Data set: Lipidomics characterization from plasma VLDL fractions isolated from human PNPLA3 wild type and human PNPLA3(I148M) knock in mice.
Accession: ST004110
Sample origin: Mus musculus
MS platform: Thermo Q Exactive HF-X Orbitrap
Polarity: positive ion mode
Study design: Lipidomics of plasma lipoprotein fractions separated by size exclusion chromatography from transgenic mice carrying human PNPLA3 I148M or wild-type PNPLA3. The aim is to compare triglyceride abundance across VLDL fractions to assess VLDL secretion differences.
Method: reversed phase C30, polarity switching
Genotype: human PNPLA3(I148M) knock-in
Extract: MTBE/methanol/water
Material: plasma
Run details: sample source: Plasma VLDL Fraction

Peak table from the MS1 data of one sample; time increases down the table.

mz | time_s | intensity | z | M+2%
235.1917 | 1066 | 1.1e5 | - | -
592.5681 | 1066 | 1.1e5 | - | -
341.2302 | 1066 | 1.1e5 | - | -
353.1937 | 1066 | 1.1e5 | - | -
278.1602 | 1067 | 1.2e5 | - | -
222.1716 | 1067 | 1.1e5 | - | -
256.0871 | 1067 | 1.0e5 | - | -
313.1983 | 1069 | 1.7e5 | - | -
245.1723 | 1069 | 1.6e5 | - | -
497.4251 | 1069 | 1.4e5 | - | -
265.1324 | 1069 | 1.2e5 | - | -
381.1498 | 1070 | 1.5e5 | - | -
293.1724 | 1070 | 1.3e5 | - | -
531.5255 | 1070 | 1.3e5 | - | -
301.1263 | 1070 | 1.1e5 | - | -
297.1673 | 1071 | 1.8e5 | - | -
761.6728 | 1071 | 1.2e5 | - | -
258.1564 | 1071 | 1.2e5 | - | -
281.2337 | 1071 | 1.2e5 | - | -
406.2932 | 1072 | 1.4e5 | - | -
248.1870 | 1072 | 1.4e5 | - | -
240.1531 | 1072 | 1.3e5 | - | -
381.3407 | 1072 | 1.3e5 | - | -
251.2232 | 1072 | 1.3e5 | - | -
606.6022 | 1072 | 1.2e5 | - | -
494.4770 | 1072 | 1.1e5 | - | -
557.4464 | 1072 | 1.0e5 | - | -
264.1812 | 1072 | 9.6e4 | - | -
425.2875 | 1073 | 2.2e5 | - | -
747.5241 | 1073 | 1.3e5 | - | -
228.1458 | 1073 | 1.3e5 | - | -
390.2982 | 1073 | 1.3e5 | - | -
549.4827 | 1073 | 1.2e5 | - | -
476.3072 | 1073 | 1.2e5 | - | -
293.1970 | 1073 | 1.1e5 | - | -
238.1662 | 1073 | 1.1e5 | - | -
204.1240 | 1073 | 1.1e5 | - | -
335.2192 | 1073 | 1.4e5 | - | -
243.1818 | 1073 | 1.2e5 | - | -
790.5902 | 1073 | 1.2e5 | - | -
251.1255 | 1073 | 1.0e5 | - | -
320.2560 | 1074 | 1.1e5 | - | -
407.3353 | 1074 | 1.1e5 | - | -
740.7010 | 1074 | 1.0e5 | - | -
294.2280 | 1075 | 1.4e5 | - | -
1052.9484 | 1076 | 2.0e5 | - | -
1026.9323 | 1076 | 1.8e5 | - | -
503.4941 | 1076 | 1.8e5 | - | -
339.2142 | 1076 | 1.6e5 | - | -
429.3190 | 1076 | 1.5e5 | - | -
224.9552 | 1076 | 1.4e5 | - | -
443.3346 | 1077 | 3.0e5 | - | -
564.5364 | 1077 | 1.9e5 | - | -
364.3057 | 1077 | 1.5e5 | - | -
744.5937 | 1077 | 1.4e5 | - | -
341.2301 | 1077 | 1.4e5 | - | -
321.2646 | 1077 | 1.3e5 | - | -
420.3323 | 1078 | 1.5e5 | - | -
366.1398 | 1078 | 1.3e5 | - | -
241.0698 | 1078 | 1.2e5 | - | -
585.4780 | 1078 | 1.2e5 | - | -
315.1227 | 1078 | 1.1e5 | - | -
378.3211 | 1079 | 1.8e5 | - | -
282.1176 | 1079 | 1.5e5 | - | -
668.6185 | 1079 | 1.2e5 | - | -
264.1811 | 1079 | 1.2e5 | - | -
265.1268 | 1079 | 1.1e5 | - | -
408.3327 | 1080 | 1.5e5 | - | -
272.1858 | 1080 | 1.4e5 | - | -
392.2881 | 1080 | 1.2e5 | - | -
213.1711 | 1081 | 1.8e5 | - | -
340.3325 | 1081 | 1.5e5 | - | -
496.3853 | 1081 | 1.5e5 | - | -
233.1538 | 1081 | 1.4e5 | - | -
229.1914 | 1081 | 1.1e5 | - | -
283.0703 | 1081 | 1.2e5 | - | -
281.1723 | 1082 | 1.5e5 | - | -
302.2339 | 1082 | 1.3e5 | - | -
240.1531 | 1082 | 1.2e5 | - | -
785.6893 | 1082 | 1.2e5 | - | -
251.2232 | 1082 | 1.1e5 | - | -
531.5256 | 1083 | 1.3e5 | - | -
606.6026 | 1083 | 1.3e5 | - | -
285.1924 | 1083 | 1.3e5 | - | -
483.2724 | 1083 | 1.2e5 | - | -
716.5532 | 1083 | 1.1e5 | - | -
306.0316 | 1083 | 9.5e4 | - | -
814.7155 | 1084 | 1.4e5 | - | -
245.1610 | 1084 | 1.1e5 | - | -
384.3475 | 1085 | 1.6e5 | - | -
307.1882 | 1085 | 1.1e5 | - | -
305.1575 | 1086 | 9.9e4 | - | -
506.5134 | 1086 | 9.8e4 | - | -
265.1775 | 1087 | 1.2e5 | - | -
210.1603 | 1088 | 1.8e5 | - | -
665.6003 | 1088 | 1.7e5 | - | -
293.2088 | 1088 | 1.6e5 | - | -
255.1452 | 1088 | 1.5e5 | - | -
281.1599 | 1088 | 1.4e5 | - | -
747.5243 | 1088 | 1.4e5 | - | -
335.2193 | 1088 | 1.2e5 | - | -
339.2507 | 1088 | 1.1e5 | - | -
714.6884 | 1088 | 2.4e5 | - | -
697.6625 | 1088 | 1.9e5 | - | -
220.9346 | 1088 | 1.5e5 | - | -
235.1917 | 1088 | 1.3e5 | - | -
278.1602 | 1088 | 1.2e5 | - | -
267.1932 | 1088 | 1.1e5 | - | -
296.2076 | 1088 | 1.1e5 | - | -
241.1548 | 1088 | 9.3e4 | - | -
277.2022 | 1089 | 1.6e5 | - | -
259.1519 | 1089 | 1.4e5 | - | -
592.5685 | 1089 | 1.4e5 | - | -
266.1477 | 1089 | 1.2e5 | - | -
272.1859 | 1089 | 1.1e5 | - | -
261.1963 | 1090 | 1.2e5 | - | -
327.2019 | 1090 | 1.2e5 | - | -
369.2616 | 1090 | 1.1e5 | - | -
222.1349 | 1090 | 1.1e5 | - | -
341.2300 | 1090 | 1.1e5 | - | -
212.1759 | 1091 | 1.5e5 | - | -
353.2300 | 1091 | 1.3e5 | - | -
211.1442 | 1091 | 1.1e5 | - | -
299.2195 | 1091 | 9.7e4 | - | -
360.3239 | 1092 | 1.4e5 | - | -
263.1494 | 1092 | 1.4e5 | - | -
224.9542 | 1092 | 1.3e5 | - | -
264.1812 | 1092 | 1.2e5 | - | -
430.3646 | 1092 | 1.2e5 | - | -
366.1396 | 1092 | 1.1e5 | - | -
215.1391 | 1092 | 9.7e4 | - | -
258.1563 | 1092 | 9.7e4 | - | -
378.3209 | 1093 | 1.5e5 | - | -
311.1448 | 1093 | 1.5e5 | - | -
216.1596 | 1093 | 1.4e5 | - | -
263.1867 | 1093 | 1.4e5 | - | -
240.1532 | 1093 | 1.3e5 | - | -
211.0928 | 1093 | 1.2e5 | - | -
204.1239 | 1094 | 1.2e5 | - | -
276.1568 | 1094 | 1.2e5 | - | -
689.6439 | 1094 | 1.2e5 | - | -
241.2024 | 1095 | 3.0e5 | - | -
255.0855 | 1095 | 2.7e5 | - | -
262.1133 | 1095 | 1.5e5 | - | -
233.1537 | 1095 | 1.0e5 | - | -
534.5446 | 1095 | 1.9e5 | - | -
279.1577 | 1095 | 1.3e5 | - | -
605.6001 | 1096 | 3.1e5 | - | -
751.6331 | 1096 | 1.3e5 | - | -
259.1520 | 1096 | 1.1e5 | - | -
939.8500 | 1096 | 1.1e5 | - | -
240.1810 | 1096 | 1.0e5 | - | -
294.2280 | 1097 | 1.6e5 | - | -
228.1171 | 1097 | 1.1e5 | - | -
335.2191 | 1098 | 1.6e5 | - | -
770.6908 | 1098 | 1.5e5 | - | -
293.1724 | 1098 | 1.5e5 | - | -
413.3241 | 1098 | 1.3e5 | - | -
617.6352 | 1098 | 1.3e5 | - | -
647.6285 | 1098 | 1.2e5 | - | -
381.3406 | 1098 | 1.2e5 | - | -
210.0852 | 1098 | 1.1e5 | - | -
311.1828 | 1099 | 2.1e5 | - | -
215.1756 | 1099 | 1.4e5 | - | -
222.1714 | 1099 | 1.2e5 | - | -
466.3756 | 1099 | 1.1e5 | - | -
201.1235 | 1099 | 1.0e5 | - | -
267.1931 | 1099 | 9.8e4 | - | -
243.0195 | 1100 | 1.5e5 | - | -
261.2425 | 1100 | 1.3e5 | - | -
226.0123 | 1100 | 1.0e5 | - | -
277.0695 | 1101 | 2.2e5 | - | -
323.2191 | 1101 | 1.5e5 | - | -
341.2300 | 1101 | 1.3e5 | - | -
340.3324 | 1101 | 1.2e5 | - | -
281.2337 | 1101 | 1.2e5 | - | -
286.2379 | 1101 | 1.1e5 | - | -
293.1971 | 1101 | 1.0e5 | - | -
364.3058 | 1102 | 1.3e5 | - | -
339.2141 | 1102 | 1.2e5 | - | -
210.1702 | 1102 | 1.1e5 | - | -
216.1457 | 1103 | 1.2e5 | - | -
220.9348 | 1103 | 1.1e5 | - | -
265.1325 | 1103 | 1.4e5 | - | -
801.4956 | 1103 | 1.3e5 | - | -
307.1883 | 1103 | 1.1e5 | - | -
225.1607 | 1103 | 9.7e4 | - | -
531.5256 | 1104 | 1.5e5 | - | -
211.0927 | 1104 | 1.2e5 | - | -
409.2550 | 1105 | 1.6e5 | - | -
209.1650 | 1105 | 1.5e5 | - | -
668.6185 | 1105 | 1.2e5 | - | -
732.5477 | 1105 | 1.2e5 | - | -
270.1560 | 1105 | 1.1e5 | - | -
354.2852 | 1105 | 1.0e5 | - | -
497.4249 | 1106 | 1.3e5 | - | -
279.1443 | 1106 | 1.0e5 | - | -
961.8327 | 1106 | 9.5e4 | - | -
1026.9313 | 1107 | 2.9e5 | 1 | -
222.1349 | 1107 | 1.6e5 | - | -
